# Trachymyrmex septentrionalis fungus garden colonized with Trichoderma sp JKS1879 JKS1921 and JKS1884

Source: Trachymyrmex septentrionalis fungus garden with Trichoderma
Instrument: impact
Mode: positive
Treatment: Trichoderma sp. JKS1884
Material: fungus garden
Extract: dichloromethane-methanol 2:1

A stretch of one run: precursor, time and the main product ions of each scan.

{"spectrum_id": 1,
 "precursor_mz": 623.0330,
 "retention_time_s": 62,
 "mz_values": [289.9417,290.9273,291.9370,329.9536,331.9531,333.9481,349.9650,351.9580,353.9549,373.9623,393.9698,413.9760,415.9710,455.9858,457.9822,475.9944,477.9886,478.9862,540.0059,541.0067,558.0154,623.0328],
 "intensity_values": [0.07,0.05,0.05,0.04,0.12,0.05,0.04,0.10,0.05,0.05,0.22,0.15,0.15,0.21,0.07,0.23,0.42,0.06,1.00,0.12,0.35,0.99]}

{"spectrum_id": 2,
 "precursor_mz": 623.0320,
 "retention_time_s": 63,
 "mz_values": [269.9388,287.9484,289.9428,290.9276,291.9365,329.9562,331.9533,333.9479,351.9602,353.9535,373.9659,391.9728,393.9696,395.9659,413.9763,415.9713,455.9865,457.9817,475.9933,477.9896,540.0063,541.0071,558.0149,623.0317],
 "intensity_values": [0.04,0.07,0.08,0.04,0.05,0.04,0.11,0.04,0.08,0.05,0.04,0.04,0.23,0.05,0.17,0.15,0.20,0.07,0.24,0.38,1.00,0.12,0.33,0.90]}

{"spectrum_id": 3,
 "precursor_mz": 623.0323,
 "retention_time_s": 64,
 "mz_values": [287.9467,289.9418,331.9536,333.9476,351.9585,353.9540,393.9698,395.9635,413.9774,415.9713,455.9865,457.9843,475.9934,477.9888,478.9890,540.0051,541.0069,558.0162,623.0320],
 "intensity_values": [0.04,0.07,0.13,0.04,0.08,0.05,0.23,0.04,0.16,0.14,0.23,0.07,0.22,0.40,0.05,1.00,0.10,0.35,0.94]}

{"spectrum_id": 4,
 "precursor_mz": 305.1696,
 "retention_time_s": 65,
 "mz_values": [100.0818,109.0667,110.0483,110.0669,111.0907,112.0703,124.1154,127.0930,132.1079,142.1247,145.0959,146.0858,147.0874,149.1023,157.1359,164.0339,169.1371,192.0990,197.1284,203.1173,211.1433,213.1254,215.1468,227.0612,233.1169,234.0875,238.0346,239.9224,241.1553,243.1300,243.1719,259.1676,262.0386,266.1523],
 "intensity_values": [1.00,0.08,0.05,0.06,0.06,0.07,0.08,0.10,0.10,0.06,0.11,0.27,0.07,0.05,0.07,0.07,0.06,0.06,0.09,0.06,0.06,0.06,0.12,0.06,0.06,0.07,0.05,0.05,0.06,0.06,0.10,0.05,0.07,0.06]}

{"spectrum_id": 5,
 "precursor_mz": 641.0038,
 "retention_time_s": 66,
 "mz_values": [147.8138,187.9862,229.1245,233.0791,250.9817,279.1362,298.0479,332.1744,333.7205,339.9465,366.2128,410.1201,455.9588,538.0140,540.0098,542.0721,552.8580,582.0135,601.9531,602.0181,603.0322,622.0292,637.9823,640.9988],
 "intensity_values": [0.11,0.10,0.11,0.12,0.13,0.10,0.13,0.10,0.11,0.11,0.13,0.11,0.11,0.19,0.19,0.13,0.14,0.18,0.18,1.00,0.22,0.10,0.13,0.17]}

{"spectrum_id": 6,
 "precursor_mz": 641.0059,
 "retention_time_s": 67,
 "mz_values": [125.9903,206.0721,221.0808,231.1108,278.0741,281.1320,349.2217,384.1353,384.2496,398.0720,398.2491,418.5061,439.1209,464.0878,490.9927,520.0170,562.0131,582.0071,601.9106,602.0204,603.0281,604.0276,606.1401,631.0087,633.0168],
 "intensity_values": [0.09,0.11,0.09,0.08,0.11,0.10,0.12,0.08,0.08,0.11,0.08,0.09,0.09,0.08,0.10,0.10,0.13,0.09,0.16,1.00,0.26,0.15,0.09,0.09,0.09]}

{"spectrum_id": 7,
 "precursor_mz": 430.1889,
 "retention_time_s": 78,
 "mz_values": [123.0533,131.0889,132.0903,133.0723,145.0732,147.0819,149.0972,152.0524,157.1039,159.0838,170.0787,171.1195,173.1319,175.0798,176.0781,176.1174,177.0898,183.1156,187.1244,189.1304,199.1151,201.1252,203.0735,205.1256,217.1245,221.0807,221.1268,222.0835,225.0521,227.1115,245.1181,246.0442,246.1235,263.1306,264.1201,341.1146],
 "intensity_values": [0.05,0.13,0.05,0.05,0.04,0.06,0.05,0.04,0.08,0.16,0.04,0.11,0.10,0.23,0.06,0.05,0.09,0.09,0.04,0.08,0.09,0.05,0.31,0.07,0.21,1.00,0.08,0.14,0.04,0.07,0.17,0.04,0.09,0.12,0.04,0.05]}

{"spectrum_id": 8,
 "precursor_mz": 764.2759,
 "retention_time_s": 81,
 "mz_values": [124.9401,140.0731,141.0701,281.1439,289.0972,290.8766,354.1753,478.0225,489.0048,508.7232,518.5472,560.2950,582.0201,588.6856,603.0958,622.0220,675.9363,695.9431,705.9891,706.9461,739.9616,764.2800],
 "intensity_values": [0.05,0.16,0.05,0.05,0.04,0.04,0.05,0.04,0.05,0.05,0.05,0.04,0.05,0.04,0.04,0.07,0.04,0.04,0.06,0.04,0.04,1.00]}

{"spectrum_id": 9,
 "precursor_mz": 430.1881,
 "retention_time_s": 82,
 "mz_values": [107.0917,129.1093,131.0943,138.0564,145.1051,147.0803,148.0901,149.1021,159.0760,160.0836,161.0569,171.1152,175.0777,177.0914,178.1038,183.1176,189.1292,199.1092,200.1252,203.0715,203.1088,204.0739,204.1134,217.1215,221.0529,221.0814,222.0811,227.1098,235.1341,245.1163,263.1295,331.2155],
 "intensity_values": [0.12,0.04,0.08,0.06,0.08,0.07,0.05,0.12,0.06,0.04,0.04,0.05,0.19,0.13,0.04,0.05,0.14,0.18,0.04,0.44,0.12,0.08,0.06,0.33,0.06,1.00,0.11,0.09,0.07,0.20,0.07,0.06]}

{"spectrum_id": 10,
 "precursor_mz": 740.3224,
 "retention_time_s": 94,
 "mz_values": [339.1264,358.1913,362.9271,381.0556,393.2157,422.0279,509.2119,559.0270,607.2800,623.0274,681.3155,695.9822,722.3165,740.3139],
 "intensity_values": [0.06,0.06,0.07,0.06,0.07,0.06,0.08,0.06,0.06,0.07,0.08,0.06,0.07,1.00]}

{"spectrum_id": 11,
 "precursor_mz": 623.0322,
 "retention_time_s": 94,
 "mz_values": [269.9375,287.9469,289.9440,290.9281,331.9530,351.9600,353.9548,393.9697,413.9765,415.9713,455.9861,457.9837,475.9941,477.9891,540.0060,541.0090,558.0182,559.0237,623.0327],
 "intensity_values": [0.05,0.04,0.07,0.04,0.12,0.08,0.05,0.21,0.14,0.15,0.21,0.07,0.23,0.36,1.00,0.11,0.33,0.04,0.94]}

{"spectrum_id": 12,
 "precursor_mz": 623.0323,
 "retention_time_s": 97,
 "mz_values": [269.9353,287.9481,289.9435,290.9272,329.9555,331.9529,333.9483,351.9589,353.9553,373.9646,393.9701,413.9755,415.9714,455.9865,457.9850,475.9934,477.9889,478.9907,540.0060,541.0089,558.0164,559.0201,623.0322],
 "intensity_values": [0.05,0.06,0.08,0.04,0.05,0.14,0.05,0.08,0.05,0.04,0.22,0.15,0.15,0.20,0.06,0.24,0.39,0.05,1.00,0.12,0.32,0.05,0.99]}

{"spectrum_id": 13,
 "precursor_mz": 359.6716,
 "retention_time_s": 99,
 "mz_values": [113.0766,114.0595,127.0905,128.0742,131.0847,132.0889,142.1010,145.0638,145.0984,162.0832,170.0942,171.0996,171.1147,172.1116,173.0909,184.0747,188.1044,190.1228,197.1325,212.1088,215.1429,225.1314,226.1198,228.1372,230.1169,267.1179,267.1384,275.1354,285.1603,299.1347,303.1660,314.1538,317.1432,329.6633,345.1869,346.1857],
 "intensity_values": [0.17,0.31,0.17,0.42,1.00,0.09,0.12,0.24,0.22,0.10,0.19,0.11,0.10,0.10,0.16,0.26,0.69,0.23,0.14,0.13,0.11,0.12,0.18,0.11,0.27,0.09,0.10,0.13,0.14,0.16,0.37,0.12,0.15,0.12,0.11,0.10]}

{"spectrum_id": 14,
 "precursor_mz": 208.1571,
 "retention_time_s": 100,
 "mz_values": [98.0645,100.1180,101.1185,114.1059,116.0747,119.0958,127.0588,127.0761,129.0729,130.0986,147.0852,158.0968,165.0092,165.1098,175.1205,176.1268,176.9856,185.1003,187.0664,187.1261,199.1800,206.0656],
 "intensity_values": [0.07,0.73,0.07,0.08,0.31,0.05,0.06,0.05,0.09,0.15,0.08,0.08,0.08,0.07,1.00,0.06,0.06,0.05,0.05,0.06,0.06,0.05]}

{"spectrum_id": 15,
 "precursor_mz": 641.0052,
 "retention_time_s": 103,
 "mz_values": [138.0949,245.0258,378.6600,450.0049,476.0004,490.0621,508.1442,518.0013,521.9899,523.0113,538.0002,540.0073,541.0168,544.5467,562.0057,582.0096,602.0211,602.8275,603.0358,604.0497,640.9968],
 "intensity_values": [0.06,0.06,0.07,0.06,0.12,0.08,0.06,0.08,0.07,0.06,0.08,0.18,0.06,0.06,0.08,0.10,1.00,0.06,0.11,0.06,0.11]}

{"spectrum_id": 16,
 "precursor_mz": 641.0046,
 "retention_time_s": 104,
 "mz_values": [129.1048,241.1314,247.0126,257.0459,301.0386,416.2007,418.8185,436.0039,442.8690,447.1188,477.9655,523.2826,562.9960,569.0928,595.9558,601.8979,602.0145,603.0270,641.0014],
 "intensity_values": [0.07,0.08,0.06,0.05,0.07,0.06,0.07,0.06,0.07,0.06,0.06,0.06,0.06,0.07,0.06,0.05,1.00,0.16,0.29]}

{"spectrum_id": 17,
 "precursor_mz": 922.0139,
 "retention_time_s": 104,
 "mz_values": [161.0177,241.1065,273.0770,301.0738,301.1393,310.1480,323.0523,375.9983,450.9718,458.1832,463.1877,497.1137,513.2114,601.1332,602.0062,604.5977,683.0114,758.9857,922.0162],
 "intensity_values": [0.05,0.04,0.04,0.06,0.04,0.04,0.04,0.04,0.04,0.04,0.05,0.05,0.04,0.04,0.05,0.05,0.05,0.05,1.00]}

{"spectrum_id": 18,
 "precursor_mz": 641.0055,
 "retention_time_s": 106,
 "mz_values": [186.9700,199.1525,257.0701,331.1645,342.0741,361.0774,362.1697,441.1293,455.9770,457.9886,513.0694,520.0211,582.0145,602.0226,603.0317,622.0231,637.9640,641.0108],
 "intensity_values": [0.11,0.08,0.08,0.08,0.08,0.10,0.08,0.08,0.08,0.08,0.09,0.08,0.12,1.00,0.23,0.10,0.13,0.29]}

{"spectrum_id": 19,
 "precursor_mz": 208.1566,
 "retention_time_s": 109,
 "mz_values": [100.1171,101.1204,116.0749,125.0767,128.1116,130.1025,143.0848,158.0947,168.9269,170.1289,175.1216,176.0450,176.1217,185.1058,186.1347,186.9682,206.0668],
 "intensity_values": [1.00,0.11,0.27,0.05,0.06,0.07,0.05,0.20,0.05,0.05,1.00,0.05,0.10,0.09,0.05,0.06,0.04]}

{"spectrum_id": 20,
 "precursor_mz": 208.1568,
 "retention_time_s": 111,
 "mz_values": [100.1168,112.0910,116.0762,130.1002,158.0961,175.1210,185.1012],
 "intensity_values": [0.58,0.06,0.20,0.06,0.16,1.00,0.06]}

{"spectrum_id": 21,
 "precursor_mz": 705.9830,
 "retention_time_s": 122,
 "mz_values": [206.0171,293.1754,312.0670,312.0911,392.1717,396.1146,420.0020,462.9384,481.1104,518.0108,529.0435,537.2574,565.0836,582.0150,602.0199,644.0141,645.0071,679.9670,683.9745,685.9636,686.9805,705.9791],
 "intensity_values": [0.05,0.05,0.07,0.06,0.05,0.05,0.05,0.05,0.05,0.05,0.05,0.05,0.05,0.10,0.34,1.00,0.14,0.05,0.06,0.07,0.10,0.44]}

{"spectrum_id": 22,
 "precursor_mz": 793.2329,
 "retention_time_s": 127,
 "mz_values": [171.1057,180.0737,191.9682,205.0414,205.0986,235.0517,248.1208,264.0923,265.9827,279.1000,331.1162,339.1284,365.0602,376.1208,385.0574,388.0292,414.0913,418.0971,444.1375,485.0791,531.1476,539.9999,541.1425,588.0635,622.0267,639.9592,643.2581,666.4342,706.0032,729.9272,763.2243,791.2250,793.2336],
 "intensity_values": [0.04,0.04,0.04,0.04,0.04,0.04,0.04,0.05,0.04,0.04,0.04,0.04,0.04,0.04,0.04,0.04,0.06,0.04,0.05,0.04,0.05,0.05,0.05,0.04,0.04,0.04,0.04,0.04,0.04,0.07,0.04,0.06,1.00]}

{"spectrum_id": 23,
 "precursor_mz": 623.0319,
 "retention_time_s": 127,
 "mz_values": [269.9382,287.9473,289.9435,331.9528,351.9586,353.9561,373.9636,393.9702,413.9766,415.9728,455.9868,457.9839,475.9929,477.9887,540.0051,541.0074,558.0158,623.0314],
 "intensity_values": [0.05,0.05,0.06,0.11,0.10,0.05,0.04,0.23,0.16,0.14,0.20,0.07,0.25,0.38,1.00,0.12,0.34,0.92]}

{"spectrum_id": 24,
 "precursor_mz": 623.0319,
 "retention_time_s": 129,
 "mz_values": [125.9954,287.9468,289.9429,291.9377,331.9527,351.9593,353.9535,393.9693,395.9644,413.9758,415.9720,455.9864,457.9839,475.9919,477.9880,478.9868,540.0049,541.0088,558.0163,559.0181,623.0318],
 "intensity_values": [0.04,0.04,0.06,0.04,0.11,0.08,0.04,0.21,0.04,0.14,0.13,0.19,0.06,0.21,0.38,0.04,1.00,0.12,0.35,0.04,0.94]}

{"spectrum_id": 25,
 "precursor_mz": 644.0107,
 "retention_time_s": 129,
 "mz_values": [173.1109,179.0832,254.9296,260.0558,266.0669,309.9551,320.0958,360.1492,372.9317,404.2188,462.0706,492.2409,517.9823,538.5710,551.0289,563.0155,571.3145,602.0228,603.0107,603.0417,617.9622,644.0059],
 "intensity_values": [0.06,0.05,0.06,0.05,0.05,0.05,0.05,0.05,0.04,0.05,0.08,0.06,0.06,0.05,0.05,0.05,0.05,0.38,0.06,0.10,0.07,1.00]}

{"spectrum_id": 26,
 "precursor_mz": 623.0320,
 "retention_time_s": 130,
 "mz_values": [269.9393,287.9477,289.9432,291.9380,329.9574,331.9518,333.9500,351.9589,353.9546,373.9631,393.9693,413.9749,415.9728,455.9862,457.9848,475.9928,477.9883,478.9880,540.0061,541.0090,558.0159,623.0334],
 "intensity_values": [0.04,0.04,0.08,0.04,0.04,0.13,0.04,0.08,0.04,0.04,0.22,0.17,0.15,0.20,0.07,0.21,0.40,0.05,1.00,0.12,0.34,0.92]}

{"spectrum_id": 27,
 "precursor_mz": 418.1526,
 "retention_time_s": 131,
 "mz_values": [131.0878,147.0838,149.0259,151.0803,156.0914,157.1010,159.0781,171.1171,173.1378,175.0775,177.0925,178.0514,185.0998,187.1153,189.1294,196.0598,199.1125,200.1130,201.1255,203.0718,217.0368,217.1222,221.0830,224.0545,226.1006,227.1100,234.0604,235.0459,242.0693,245.1143,247.1421,249.0939,263.1245,267.1096,295.0926,313.1048],
 "intensity_values": [0.32,0.12,0.11,0.07,0.09,0.08,0.09,0.30,0.08,0.15,0.11,0.28,0.08,0.11,0.09,0.34,0.14,0.08,0.21,0.36,0.08,0.25,1.00,0.42,0.09,0.10,0.07,0.21,0.12,0.23,0.09,0.08,0.14,0.09,0.09,0.13]}

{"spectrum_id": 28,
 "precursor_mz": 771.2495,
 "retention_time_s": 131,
 "mz_values": [182.0961,200.0252,239.0464,243.0274,256.0171,268.0108,277.0221,338.0514,370.0829,398.0851,399.0912,409.0685,436.4507,448.0679,455.1078,458.1300,463.0610,514.1401,534.1151,535.1436,542.1409,543.1353,553.1710,580.1644,581.1464,582.1516,599.1578,600.1577,622.0286,627.2059,709.2581,726.2267,743.2580,744.2611,753.2346,771.2515],
 "intensity_values": [0.06,0.07,0.06,0.09,0.07,0.07,0.08,0.06,0.19,0.20,0.09,0.07,0.06,0.07,0.24,0.06,0.06,0.07,0.10,0.06,0.15,0.06,0.06,0.06,0.07,0.14,0.28,0.08,0.07,0.06,0.06,0.07,0.24,0.07,0.16,1.00]}

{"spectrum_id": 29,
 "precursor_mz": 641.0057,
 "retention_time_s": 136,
 "mz_values": [148.0928,229.1127,231.1030,292.2045,312.1228,322.2290,335.1483,345.1214,371.1971,371.2429,374.9681,394.0853,399.1601,469.1356,470.6943,474.0396,517.9916,582.0225,597.2405,598.3000,601.8267,602.0198,603.0193,637.9203,641.0023],
 "intensity_values": [0.07,0.08,0.06,0.07,0.06,0.08,0.08,0.06,0.08,0.07,0.06,0.07,0.07,0.07,0.07,0.07,0.07,0.07,0.06,0.07,0.07,1.00,0.13,0.09,0.18]}

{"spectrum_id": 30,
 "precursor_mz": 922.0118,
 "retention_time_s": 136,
 "mz_values": [129.0055,168.0645,259.0859,268.0876,282.0345,301.0712,302.0755,319.0999,342.0955,444.0148,496.8929,500.0259,510.1816,610.1398,616.1428,622.0514,640.9528,922.0224],
 "intensity_values": [0.04,0.04,0.04,0.04,0.05,0.28,0.06,0.06,0.04,0.04,0.04,0.05,0.04,0.04,0.05,0.05,0.04,1.00]}

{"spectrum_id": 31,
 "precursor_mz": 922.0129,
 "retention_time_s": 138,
 "mz_values": [187.1076,194.0008,301.0692,302.0773,303.0803,304.1702,395.0985,407.1851,530.1046,539.0552,568.3724,605.2944,623.0327,644.0032,704.6981,730.1100,746.1155,746.8316,922.0133],
 "intensity_values": [0.03,0.04,0.53,0.11,0.03,0.04,0.03,0.03,0.03,0.05,0.03,0.03,0.03,0.05,0.03,0.03,0.03,0.03,1.00]}

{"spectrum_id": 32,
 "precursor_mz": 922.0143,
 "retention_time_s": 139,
 "mz_values": [301.0720,302.0829,305.1405,305.2407,337.1062,622.0240,922.0150],
 "intensity_values": [1.00,0.10,0.05,0.05,0.05,0.04,0.88]}

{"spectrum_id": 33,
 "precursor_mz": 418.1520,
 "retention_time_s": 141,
 "mz_values": [119.0903,129.0737,131.0887,145.1044,149.1002,159.0828,160.0889,161.0993,171.1197,172.1224,173.1328,175.0786,177.0913,181.1059,187.0761,187.1122,189.1261,199.1111,201.1302,203.0702,215.1093,217.1216,219.1348,221.0818,227.1065,231.0879,233.0989,235.0411,235.0773,235.1343,245.1179,249.0926,263.1269,277.0921,295.1007,313.1042],
 "intensity_values": [0.07,0.10,0.17,0.07,0.07,0.12,0.07,0.11,0.11,0.11,0.16,0.19,0.07,0.05,0.08,0.07,0.07,0.16,0.14,0.52,0.06,0.27,0.08,1.00,0.15,0.10,0.05,0.10,0.06,0.06,0.25,0.09,0.10,0.14,0.09,0.09]}

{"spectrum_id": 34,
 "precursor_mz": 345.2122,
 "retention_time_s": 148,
 "mz_values": [99.0944,100.1160,107.0938,110.0299,111.0643,116.0764,124.9975,127.0895,141.1010,142.0916,142.1271,143.0905,155.0900,155.1184,169.0991,170.0804,170.1050,175.1192,179.0323,184.1037,185.1039,187.1105,197.0892,197.1336,200.1407,201.1219,207.0837,212.0910,213.0948,215.1096,229.1208,230.1225,243.0636,245.1098,282.1781,310.0460],
 "intensity_values": [0.05,0.14,0.05,0.07,0.08,0.05,0.05,0.10,0.06,0.19,0.19,0.07,0.05,0.08,0.22,0.07,0.06,0.10,0.10,0.05,0.08,1.00,0.10,0.08,0.06,0.17,0.06,0.21,0.06,0.05,0.07,0.05,0.05,0.05,0.06,0.05]}

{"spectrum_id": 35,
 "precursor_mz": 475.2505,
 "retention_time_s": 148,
 "mz_values": [98.0709,113.0685,119.0906,136.0837,144.0713,150.0505,166.0528,173.1245,175.0875,186.1255,189.1243,199.1158,199.1822,200.1386,201.1271,202.0560,203.0724,204.1341,215.1142,215.1363,219.1024,221.0809,237.1636,245.1098,249.1176,253.0958,285.1448,301.0738,312.1006,349.0753,363.2042,400.2157,445.2427,446.2412,457.2366,475.2507],
 "intensity_values": [0.05,0.03,0.05,0.04,0.09,0.04,0.03,0.03,0.04,0.06,0.05,0.09,0.05,0.05,0.14,0.04,0.03,0.04,0.06,0.08,0.04,0.15,0.04,0.04,0.05,0.04,0.06,0.04,0.04,0.04,0.04,0.05,0.15,0.05,0.05,1.00]}

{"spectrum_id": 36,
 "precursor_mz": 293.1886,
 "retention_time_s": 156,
 "mz_values": [102.0959,123.1215,145.0544,178.0684,184.1710,193.1434,202.1080,203.1150,228.1263],
 "intensity_values": [0.22,0.24,0.11,0.05,0.05,0.05,1.00,0.11,0.10]}

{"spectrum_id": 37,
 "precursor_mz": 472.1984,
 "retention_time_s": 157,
 "mz_values": [98.0659,101.0785,114.0615,116.0712,129.0765,132.0593,138.0608,144.0675,147.0789,173.1372,175.0742,183.1448,185.0995,188.0822,199.1177,199.1831,200.1493,201.0949,201.1239,202.0762,203.0714,203.1106,204.0747,213.1208,216.0774,217.1196,221.0805,226.1163,227.1076,245.1193,263.1229,280.0137,309.0677,310.1115,313.1155,367.1174],
 "intensity_values": [0.16,0.08,0.08,0.11,0.11,0.08,0.07,1.00,0.09,0.08,0.11,0.08,0.09,0.09,0.16,0.12,0.09,0.08,0.16,0.07,0.40,0.11,0.13,0.09,0.10,0.14,0.63,0.16,0.10,0.17,0.12,0.09,0.10,0.08,0.08,0.10]}

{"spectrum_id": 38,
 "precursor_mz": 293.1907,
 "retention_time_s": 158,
 "mz_values": [102.0976,123.1215,124.1229,131.0564,145.0501,183.1001,193.1393,202.1100,203.1150,221.0862,228.1134,249.1243,256.1282,291.1302],
 "intensity_values": [0.23,0.19,0.06,0.05,0.15,0.05,0.08,1.00,0.09,0.05,0.08,0.11,0.05,0.04]}

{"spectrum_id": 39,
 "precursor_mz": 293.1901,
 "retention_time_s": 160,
 "mz_values": [95.0916,97.0669,100.1161,101.0259,102.0962,105.0795,123.1219,124.1266,128.1114,136.0761,140.1444,144.0699,145.0529,146.0596,147.0559,153.0652,175.1207,176.1614,183.1556,185.0945,193.1465,202.1082,203.1177,204.0123,204.1163,211.1442,213.1304,217.0112,217.1327,223.0685,227.1004,227.1313,249.1175,262.1307,263.1302,291.1198],
 "intensity_values": [0.10,0.05,0.05,0.06,0.18,0.04,0.27,0.05,0.10,0.08,0.06,0.05,0.12,0.08,0.07,0.05,0.06,0.04,0.06,0.04,0.05,1.00,0.07,0.04,0.05,0.04,0.06,0.04,0.05,0.04,0.04,0.05,0.05,0.07,0.06,0.05]}

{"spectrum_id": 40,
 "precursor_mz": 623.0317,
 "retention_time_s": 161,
 "mz_values": [289.9424,331.9516,351.9605,353.9532,393.9698,395.9682,413.9752,415.9715,455.9859,457.9808,475.9924,477.9889,478.9887,540.0053,541.0071,558.0158,623.0320],
 "intensity_values": [0.07,0.10,0.06,0.04,0.18,0.04,0.12,0.12,0.16,0.06,0.20,0.37,0.04,0.95,0.10,0.33,1.00]}
